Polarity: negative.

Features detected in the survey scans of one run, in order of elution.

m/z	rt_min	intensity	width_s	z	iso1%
430.779	10.44	1.5e1	11	-	-
586.591	10.44	1.0e1	6	-	-
483.698	10.46	1.4e1	10	-	-
319.740	10.46	1.3e1	13	-	-
184.887	10.46	1.2e1	7	-	-
300.778	10.48	2.5e1	10	-	-
246.846	10.48	2.5e1	22	-	-
187.880	10.48	1.8e1	18	-	-
488.764	10.48	1.6e1	38	-	-
245.809	10.48	1.6e1	14	-	-
250.937	10.48	1.3e1	6	-	-
296.861	10.48	1.2e1	10	-	-
625.639	10.48	8.1e0	8	-	-
117.924	10.49	2.0e1	39	-	-
188.880	10.49	2.0e1	15	-	-
342.843	10.49	1.8e1	9	-	-
261.808	10.49	1.7e1	12	-	-
178.846	10.49	1.1e1	9	-	-
118.921	10.49	1.0e1	20	-	-
262.810	10.51	2.4e1	5	-	-
234.866	10.51	1.1e1	8	-	-
101.964	10.54	2.0e1	37	-	-
402.786	10.54	1.2e1	8	-	-
123.964	10.54	1.1e1	26	-	-
217.824	10.56	1.3e1	12	-	-
592.627	10.56	1.2e1	11	-	-
429.791	10.58	2.6e1	9	-	-
261.813	10.58	1.9e1	12	-	-
148.897	10.58	1.5e1	8	-	-
475.786	10.59	1.4e1	6	-	-
158.934	10.59	1.2e1	9	-	-
496.706	10.61	1.9e1	9	-	-
222.820	10.61	1.7e1	18	-	-
163.888	10.61	1.4e1	12	-	-
540.709	10.63	1.0e1	16	-	-
362.708	10.65	1.7e1	12	-	-
134.887	10.65	1.0e1	21	-	-
238.855	10.66	1.5e1	11	-	-
206.867	10.66	1.3e1	7	-	-
248.923	10.66	1.1e1	10	-	-
556.650	10.66	7.9e0	7	-	-
303.773	10.70	2.6e1	7	-	-
647.628	10.70	1.1e1	10	-	-
542.724	10.70	1.0e1	11	-	-
300.782	10.71	2.6e1	6	-	-
140.894	10.71	2.5e1	67	-	-
220.821	10.71	2.1e1	14	-	-
102.962	10.71	1.7e1	11	-	-
490.762	10.71	1.2e1	17	-	-
248.849	10.71	1.1e1	9	-	-
301.776	10.73	1.4e1	13	-	-
764.534	10.73	9.1e0	10	-	-
180.936	10.73	9.0e0	11	-	-
112.980	10.73	8.1e0	16	-	-
242.852	10.75	2.5e1	16	-	-
340.844	10.75	2.4e1	11	-	-
176.853	10.75	1.8e1	10	-	-
114.929	10.75	8.9e0	22	-	-
137.003	10.76	1.9e1	26	-	-
163.882	10.76	1.8e1	19	-	-
627.641	10.76	1.0e1	8	-	-
142.889	10.78	2.5e1	21	-	-
418.784	10.78	1.9e1	9	-	-
250.934	10.78	1.1e1	11	-	-
117.921	10.80	1.9e1	16	-	-
246.850	10.80	1.9e1	4	-	-
136.886	10.80	1.1e1	17	-	-
691.539	10.80	7.1e0	14	-	-
244.846	10.82	2.6e1	37	-	-
245.806	10.82	1.4e1	10	-	-
430.788	10.82	1.4e1	8	-	-
295.796	10.82	1.1e1	12	-	-
625.625	10.82	1.0e1	6	-	-
305.777	10.83	2.3e1	8	-	-
201.883	10.83	2.0e1	21	-	-
271.857	10.83	1.2e1	5	-	-
442.677	10.85	1.6e1	7	-	-
224.824	10.85	1.2e1	12	-	-
246.930	10.85	9.1e0	7	-	-
244.813	10.85	8.4e0	7	-	-
320.737	10.87	2.1e1	11	-	-
259.811	10.87	1.6e1	9	-	-
216.822	10.87	1.1e1	8	-	-
176.883	10.87	1.0e1	6	-	-
339.187	10.87	8.1e0	7	-	-
134.886	10.87	7.1e0	4	-	-
192.921	10.88	1.3e1	6	-	-
346.841	10.88	7.8e0	5	-	-
280.784	10.90	9.1e0	6	-	-
178.843	10.92	1.7e1	7	-	-
303.771	10.92	1.6e1	17	-	-
239.856	10.92	1.4e1	6	-	-
101.966	10.93	1.6e1	4	-	-
112.978	10.93	7.1e0	7	-	-
302.774	10.95	2.5e1	7	-	-
466.626	10.95	6.1e0	8	-	-
180.933	10.97	1.5e1	15	-	-
503.708	10.97	1.2e1	8	-	-
134.889	10.97	8.1e0	11	-	-
240.857	10.99	3.0e1	18	-	-
